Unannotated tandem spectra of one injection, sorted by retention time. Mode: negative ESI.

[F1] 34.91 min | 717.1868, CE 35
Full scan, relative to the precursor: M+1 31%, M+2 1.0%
* 237.0222|148
* 252.8516|524
* 255.2588|99
* 271.0170|196
* 274.0965|89
* 300.2651|95
* 303.0573|169
* 306.0826|120
* 361.1529|86
* 378.2951|177
* 389.2357|131
* 394.1428|186
* 396.1602|164
* 416.3536|220
* 444.3568|298
* 467.1968|283
* 471.2817|162
* 476.3552|225
* 495.6067|94
* 506.3016|210
* 544.6187|143
* 555.7177|348
* 556.3752|292
* 589.3481|135
* 597.2502|140
* 613.3834|254
* 616.1611|113
* 632.1979|505
* 638.0458|762
* 672.5515|499
* 674.0284|999
* 682.0323|84
* 683.2874|538
* 687.6434|124
* 699.2310|201
* 700.4100|464

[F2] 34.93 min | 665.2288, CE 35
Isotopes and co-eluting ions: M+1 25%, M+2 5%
* 315.2108|71
* 341.1864|69
* 459.1385|109
* 477.1947|52
* 485.2531|50
* 503.2557|999
* 505.2972|243
* 521.2956|119
* 575.3370|22
* 621.3729|144
* 647.3463|21

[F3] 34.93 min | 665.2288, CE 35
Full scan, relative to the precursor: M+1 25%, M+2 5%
* 221.0031|37
* 315.2866|32
* 316.1482|21
* 341.1284|70
* 343.2535|31
* 359.3179|21
* 459.3116|78
* 460.3526|64
* 477.3623|69
* 485.4090|35
* 486.2097|25
* 503.2776|999
* 504.2879|528
* 505.3145|242
* 506.2894|110
* 521.2141|119
* 522.3508|52
* 575.2908|48
* 576.3720|25
* 621.4191|64
* 622.2740|47
* 648.4600|24

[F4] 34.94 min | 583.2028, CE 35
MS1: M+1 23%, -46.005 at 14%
* 217.1236|44
* 259.8117|21
* 292.6802|50
* 313.0657|22
* 337.9266|20
* 345.2597|117
* 347.3633|30
* 357.2067|83
* 371.3047|49
* 374.0973|78
* 375.3685|63
* 407.0319|89
* 421.2313|108
* 452.1007|26
* 461.3846|24
* 493.5054|115
* 495.4310|42
* 505.2139|35
* 506.9064|191
* 511.2735|69
* 523.4317|82
* 524.1526|41
* 525.2908|21
* 537.1472|282
* 539.2604|48
* 547.2966|999
* 553.5994|126
* 565.5060|136

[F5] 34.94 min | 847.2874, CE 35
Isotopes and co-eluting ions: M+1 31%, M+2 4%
* 289.0340|22
* 299.1723|999
* 507.5204|36
* 509.4964|33
* 521.2092|47
* 534.1565|38
* 565.8055|37
* 610.2311|29
* 645.4168|34
* 671.2073|30
* 685.4359|37
* 705.4733|54
* 718.1392|219
* 751.2443|51
* 773.7529|37
* 803.2932|217
* 828.5030|233
* 829.4062|110

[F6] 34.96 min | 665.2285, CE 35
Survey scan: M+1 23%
* 221.0528|41
* 315.2079|66
* 341.1984|88
* 459.2994|141
* 477.3293|86
* 485.2623|58
* 503.2479|999
* 504.2365|31
* 505.3839|249
* 521.3420|124
* 621.2614|129
* 647.4193|38

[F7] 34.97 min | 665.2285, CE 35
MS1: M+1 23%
* 221.0203|21
* 315.2634|41
* 341.1840|81
* 342.2442|26
* 459.1860|65
* 460.3957|54
* 477.3851|47
* 478.4050|30
* 485.2358|28
* 503.2764|999
* 504.3057|391
* 505.3402|211
* 506.2816|100
* 521.2680|142
* 522.4491|71
* 576.5345|22
* 621.3782|79
* 622.5373|29
* 647.2734|29
* 648.4679|22

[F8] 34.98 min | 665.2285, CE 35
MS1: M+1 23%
* 221.0415|40
* 316.3007|38
* 341.2481|127
* 342.2258|95
* 343.3162|48
* 344.3185|31
* 383.2988|27
* 459.1912|37
* 460.2250|100
* 461.2661|69
* 478.2200|39
* 479.2560|45
* 486.3349|29
* 487.2649|44
* 500.1777|24
* 503.3743|495
* 504.2952|999
* 505.2754|804
* 506.3027|391
* 507.4037|140
* 521.3675|37
* 522.2736|117
* 523.2407|57
* 569.4801|30
* 576.2296|34
* 622.3489|109
* 623.3966|103
* 648.3129|90
* 649.2953|46

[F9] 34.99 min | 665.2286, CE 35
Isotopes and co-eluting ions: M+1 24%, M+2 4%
* 221.0427|29
* 315.2511|26
* 341.2649|74
* 459.2755|94
* 460.3111|57
* 477.2754|56
* 478.5766|22
* 485.2736|61
* 503.2972|999
* 504.3032|476
* 505.3509|217
* 506.3482|109
* 521.2853|138
* 522.2767|65
* 621.2767|125
* 622.4654|68
* 647.3566|29
* 648.3505|23

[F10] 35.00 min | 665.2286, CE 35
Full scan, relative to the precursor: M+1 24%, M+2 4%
* 220.9669|31
* 315.2002|32
* 341.2119|55
* 342.2164|44
* 343.2352|25
* 459.4142|27
* 460.4537|39
* 461.2934|53
* 478.3981|38
* 479.3279|24
* 486.3271|31
* 503.3519|331
* 504.3204|999
* 505.2977|595
* 506.3158|216
* 507.3204|92
* 521.0986|46
* 522.3513|94
* 523.3469|59
* 576.1134|44
* 622.4624|40
* 623.5007|93

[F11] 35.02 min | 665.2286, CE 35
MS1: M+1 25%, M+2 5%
* 221.1275|36
* 222.1514|21
* 324.3003|20
* 341.3002|69
* 342.2696|51
* 343.2550|31
* 359.4069|24
* 459.1379|36
* 460.3071|63
* 461.3120|63
* 478.3484|37
* 479.4024|39
* 486.4008|82
* 503.3332|421
* 504.3177|999
* 505.3457|659
* 506.2828|236
* 507.3844|138
* 521.3699|41
* 522.4418|165
* 523.3765|35
* 576.3752|59
* 622.2985|96
* 623.3901|111
* 648.2553|29
* 649.2756|66

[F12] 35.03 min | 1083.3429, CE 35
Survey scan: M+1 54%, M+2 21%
* 325.0106|524
* 719.3116|244
* 947.1810|633
* 1024.4916|999
* 1039.2235|217
* 1051.8522|153
* 1060.8052|437

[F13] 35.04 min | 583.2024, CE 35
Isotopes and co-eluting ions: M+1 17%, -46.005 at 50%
* 245.2348|59
* 269.3312|30
* 274.9434|116
* 293.3376|31
* 337.3296|33
* 345.2014|328
* 347.2722|46
* 357.3264|260
* 358.2604|54
* 361.0131|71
* 367.3680|94
* 374.4452|204
* 375.2875|264
* 389.1661|65
* 407.4326|320
* 421.0889|98
* 433.2154|44
* 453.4351|44
* 491.2653|94
* 497.3041|40
* 503.2905|63
* 506.9631|435
* 536.6520|82
* 537.2928|99
* 539.2762|324
* 547.2604|999
* 564.5367|145
* 565.4427|149

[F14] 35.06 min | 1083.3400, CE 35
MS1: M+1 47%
* 665.5354|974
* 721.2051|163
* 833.1832|721
* 854.5074|290
* 1011.1666|339
* 1038.6628|999
* 1039.5388|896
* 1064.3600|549

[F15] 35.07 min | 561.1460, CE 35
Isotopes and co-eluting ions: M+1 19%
* 516.1339|24
* 517.2142|999
* 543.2073|48

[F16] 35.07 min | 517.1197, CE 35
* 193.0751|226
* 234.9994|25
* 337.1077|828
* 355.1009|999
* 413.2763|28
* 471.2238|78
* 473.2575|333
* 499.2332|48

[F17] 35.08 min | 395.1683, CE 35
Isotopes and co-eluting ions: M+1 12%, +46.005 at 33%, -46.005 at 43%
* 113.1051|94
* 157.2009|25
* 197.2009|50
* 202.1414|22
* 203.2379|42
* 223.1739|45
* 233.1795|54
* 237.1532|65
* 240.9650|745
* 245.2272|53
* 249.1612|687
* 266.2353|146
* 267.0779|320
* 285.2869|53
* 297.2703|35
* 299.2340|69
* 303.0953|49
* 307.3018|34
* 332.9810|70
* 335.1299|45
* 336.6705|120
* 349.1608|457
* 350.9116|82
* 377.2960|999
* 378.1599|43

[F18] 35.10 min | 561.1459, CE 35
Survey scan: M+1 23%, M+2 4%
* 517.2657|999

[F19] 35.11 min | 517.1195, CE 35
* 175.1117|22
* 193.0297|336
* 235.0938|38
* 281.1937|23
* 337.1068|861
* 341.2125|24
* 355.1785|999
* 413.2828|113
* 437.3610|22
* 457.2403|30
* 471.1702|42
* 472.3275|22
* 473.3307|416
* 481.1990|46
* 499.1816|119

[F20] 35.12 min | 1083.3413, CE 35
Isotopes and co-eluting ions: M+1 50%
* 665.6721|864
* 718.4925|424
* 733.5875|524
* 1038.3074|361
* 1064.2858|484
* 1065.2125|999

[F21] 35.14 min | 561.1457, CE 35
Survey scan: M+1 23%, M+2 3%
* 517.3115|999

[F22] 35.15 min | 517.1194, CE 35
* 173.0434|29
* 174.9342|26
* 193.0681|326
* 337.2022|807
* 355.1703|999
* 395.2398|23
* 399.2131|45
* 413.1696|139
* 451.1522|22
* 457.1965|63
* 471.1732|112
* 472.5581|30
* 473.2717|400
* 479.1281|34
* 481.1108|82
* 499.1786|133

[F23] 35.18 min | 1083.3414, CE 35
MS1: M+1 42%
* 357.3965|147
* 556.3658|238
* 676.3455|999
* 726.5145|650
* 758.3630|650
* 864.3357|308
* 989.6270|573
* 995.6379|502
* 1040.7251|150
* 1064.5221|178
* 1066.8374|501

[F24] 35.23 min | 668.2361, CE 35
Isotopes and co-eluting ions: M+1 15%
* 221.1517|65
* 262.9251|29
* 306.1689|45
* 317.3679|50
* 342.3798|86
* 343.2506|165
* 344.1801|57
* 345.1278|37
* 346.4128|36
* 361.2908|34
* 385.2960|34
* 400.3400|31
* 459.4472|28
* 460.2074|68
* 461.2592|32
* 462.1740|107
* 479.2227|32
* 480.3262|62
* 487.5678|41
* 503.4423|222
* 504.3408|410
* 505.2841|999
* 506.2400|910
* 507.3486|335
* 508.3632|201
* 522.5517|84
* 523.3387|109
* 524.3746|109
* 547.2121|61
* 607.3204|27
* 608.5519|41
* 622.3394|42
* 623.2870|73
* 624.4467|271
* 649.3029|59
* 650.3214|163

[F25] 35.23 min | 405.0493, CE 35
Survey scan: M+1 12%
* 163.1201|21
* 241.0260|999

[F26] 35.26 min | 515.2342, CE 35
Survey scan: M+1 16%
* 176.0305|29
* 177.1177|178
* 264.9584|61
* 266.3271|133
* 269.0863|36
* 275.3271|72
* 286.9792|21
* 290.2084|103
* 291.2785|57
* 303.9832|26
* 310.1246|104
* 321.3522|62
* 339.1747|265
* 341.2296|32
* 365.1202|68
* 369.1930|53
* 373.2166|30
* 425.5092|39
* 429.3417|165
* 435.2535|56
* 452.8297|45
* 463.2758|34
* 467.3144|95
* 469.3719|665
* 471.2511|999
* 472.4232|40
* 477.1672|202
* 479.2319|225
* 480.2758|27
* 483.2767|46
* 484.4260|25
* 488.1478|47
* 496.3206|32
* 497.2335|64

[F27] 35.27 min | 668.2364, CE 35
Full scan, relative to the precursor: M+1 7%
* 219.0774|32
* 221.0313|54
* 280.1273|55
* 306.3492|51
* 316.2864|74
* 323.2397|34
* 341.0751|74
* 343.2775|127
* 344.1960|62
* 361.2061|37
* 415.3475|43
* 461.4263|90
* 462.2817|146
* 479.3016|48
* 480.3030|49
* 488.0169|113
* 503.4432|291
* 504.4122|337
* 505.3210|991
* 506.2968|999
* 507.3494|403
* 508.4539|280
* 521.5234|46
* 523.3312|158
* 524.4235|83
* 576.5687|45
* 577.4973|32
* 578.3821|43
* 608.4833|61
* 613.5687|50
* 622.2599|60
* 623.6573|45
* 624.4326|139
* 648.5336|33
* 649.7741|95
* 650.5471|118

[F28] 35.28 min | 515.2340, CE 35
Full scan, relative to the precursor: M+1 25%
* 177.1174|51
* 291.1688|26
* 342.2227|20
* 353.2181|60
* 365.1669|31
* 383.1278|49
* 386.3376|40
* 411.0529|26
* 429.2683|62
* 453.6502|27
* 455.1805|53
* 469.3523|999
* 471.3714|554
* 477.6971|25
* 479.1284|179
* 480.0959|26
* 484.0703|25
* 495.3675|44
* 497.1757|33

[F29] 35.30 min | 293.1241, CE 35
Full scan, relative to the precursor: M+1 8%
* 84.9860|25
* 100.9140|51
* 112.9833|59
* 118.9828|32
* 128.0092|109
* 131.0415|999
* 142.9215|32
* 160.9929|24
* 173.1185|79
* 275.1964|112

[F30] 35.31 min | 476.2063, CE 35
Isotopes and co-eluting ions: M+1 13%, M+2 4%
* 143.0429|40
* 167.0778|22
* 171.0923|23
* 179.0926|161
* 210.1710|114
* 254.0362|999
* 255.0408|22
* 272.1459|628
* 347.3117|288
* 383.2975|21
* 457.1875|32
* 458.3115|749

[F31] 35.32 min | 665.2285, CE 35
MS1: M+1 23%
* 221.1103|47
* 315.2524|54
* 341.2378|98
* 343.1681|21
* 359.1904|21
* 459.3102|135
* 477.2128|43
* 485.2915|58
* 503.2765|999
* 505.3288|268
* 521.3323|171
* 575.3450|28
* 621.2922|117
* 647.4764|32

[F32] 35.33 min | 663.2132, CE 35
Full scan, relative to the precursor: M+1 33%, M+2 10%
* 195.0731|95
* 201.0286|229
* 219.0180|228
* 221.0375|106
* 225.0738|77
* 226.9810|134
* 231.1244|111
* 234.9543|88
* 242.9669|214
* 260.9056|153
* 279.1808|99
* 305.1638|202
* 323.2614|188
* 339.2141|402
* 357.2391|90
* 381.2142|916
* 397.3775|187
* 399.1863|291
* 441.4542|145
* 449.1411|79
* 465.0217|472
* 471.1547|250
* 483.1123|174
* 485.0536|470
* 501.2438|182
* 525.3312|140
* 529.1061|117
* 560.3351|101
* 567.3718|97
* 585.2501|79
* 603.3093|113
* 616.2473|73
* 617.5107|123
* 619.2231|658
* 644.2141|144
* 645.2084|999

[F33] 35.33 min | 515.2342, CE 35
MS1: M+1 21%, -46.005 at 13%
* 174.9367|21
* 177.1556|42
* 219.1900|57
* 266.1266|30
* 279.1710|56
* 311.1266|22
* 327.1652|29
* 339.1807|40
* 351.4088|53
* 419.2512|35
* 453.3159|25
* 455.2780|45
* 469.4065|999
* 471.2793|289
* 477.3798|60
* 478.0797|21
* 479.3718|108
* 497.1440|120

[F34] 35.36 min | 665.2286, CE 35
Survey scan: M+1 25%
* 221.1360|31
* 315.1798|45
* 341.2175|89
* 343.2383|34
* 459.2950|124
* 477.2557|61
* 485.1270|32
* 503.3899|999
* 505.3392|213
* 521.2950|155
* 575.4154|47
* 621.3506|140
* 647.3976|28

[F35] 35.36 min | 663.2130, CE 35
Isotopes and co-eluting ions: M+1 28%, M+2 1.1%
* 190.8898|47
* 195.1007|140
* 199.2020|99
* 201.0482|219
* 205.1134|68
* 219.0323|93
* 221.1044|335
* 225.0871|43
* 237.2169|84
* 243.0559|382
* 261.1279|72
* 305.1228|297
* 320.7283|144
* 321.3704|134
* 323.0635|96
* 339.1517|388
* 350.9746|53
* 363.3356|85
* 368.1270|42
* 381.1042|999
* 383.2004|42
* 393.2531|42
* 399.1484|312
* 405.1818|159
* 423.0537|258
* 441.2994|187
* 465.2540|297
* 483.1224|111
* 485.1170|46
* 501.1039|98
* 512.3420|41
* 513.4496|51
* 619.0021|200
* 626.0551|51
* 645.1599|382
* 645.7651|109

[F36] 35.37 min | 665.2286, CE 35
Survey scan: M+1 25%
* 221.1601|31
* 315.2712|25
* 341.2731|67
* 343.2969|22
* 359.3134|22
* 383.1744|22
* 459.3202|86
* 460.3438|31
* 477.2467|40
* 485.3528|49
* 503.2596|999
* 504.3222|320
* 505.3344|230
* 506.4011|98
* 521.3745|124
* 522.3120|38
* 575.3621|32
* 576.2468|24
* 621.3287|82
* 622.2602|50
* 647.2558|30
* 648.2455|26

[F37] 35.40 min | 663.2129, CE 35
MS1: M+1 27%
* 315.1499|47
* 341.2322|60
* 359.2256|32
* 382.1075|29
* 459.2874|117
* 477.2891|74
* 485.3581|71
* 503.2746|999
* 505.3145|216
* 521.4457|77
* 575.4765|58
* 621.3333|174
* 646.2814|24
* 647.2935|32

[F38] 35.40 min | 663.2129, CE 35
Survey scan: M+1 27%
* 195.0559|74
* 201.0044|154
* 217.2246|51
* 218.9892|202
* 221.1352|226
* 230.9425|73
* 237.1338|66
* 243.1424|216
* 261.1927|85
* 279.0213|48
* 303.2424|55
* 305.0585|119
* 320.9830|111
* 339.1210|363
* 341.1338|55
* 381.2493|999
* 382.2274|173
* 399.1480|262
* 400.2643|54
* 423.0176|119
* 424.1690|47
* 446.8791|84
* 465.1332|199
* 466.0877|55
* 483.1469|67
* 484.1581|68
* 485.0244|86
* 501.3777|119
* 503.1414|160
* 504.2748|65
* 543.3088|45
* 560.8660|98
* 620.3719|150
* 633.3088|68
* 645.3068|371
* 646.2532|160

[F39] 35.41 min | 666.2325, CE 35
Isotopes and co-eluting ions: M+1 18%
* 221.0366|32
* 315.2545|35
* 341.1858|84
* 342.2742|21
* 343.2797|27
* 344.2576|22
* 345.3712|29
* 359.2176|21
* 459.2460|79
* 477.2562|42
* 478.2786|34
* 485.3041|55
* 503.3082|999
* 504.2559|458
* 505.3196|330
* 506.3749|109
* 521.3664|104
* 522.4213|38
* 567.4911|35
* 575.2502|52
* 621.3011|83
* 622.4341|90
* 647.3083|37
* 648.2154|30

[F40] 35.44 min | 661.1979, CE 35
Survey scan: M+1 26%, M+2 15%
* 203.1271|70
* 221.1062|180
* 241.1662|155
* 245.0275|270
* 275.2054|200
* 276.1425|293
* 305.2023|77
* 322.9998|93
* 335.2133|338
* 336.2216|638
* 337.1351|163
* 379.2881|999
* 395.1224|79
* 407.4237|141
* 439.3355|138
* 455.3553|102
* 480.2754|200
* 481.4129|100
* 483.2751|93
* 484.3033|202
* 485.4581|223
* 497.0023|183
* 498.3680|395
* 499.2736|614
* 501.3716|251
* 503.0953|103
* 504.1266|152
* 517.3221|220
* 541.9923|80
* 571.0677|86
* 615.3226|128
* 617.3135|515
* 625.4161|72
* 631.5770|75
* 642.3307|315
* 643.2836|294

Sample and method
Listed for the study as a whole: Petroselinum crispum, blank sample
MS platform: LTQ-FT (Thermo Fisher Scientific)
This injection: cultivar: Paramount; organism: Petroselinum crispum; tissue: root; treatment: cultivation shelf grown
Title: LC-MS analysis of parsley
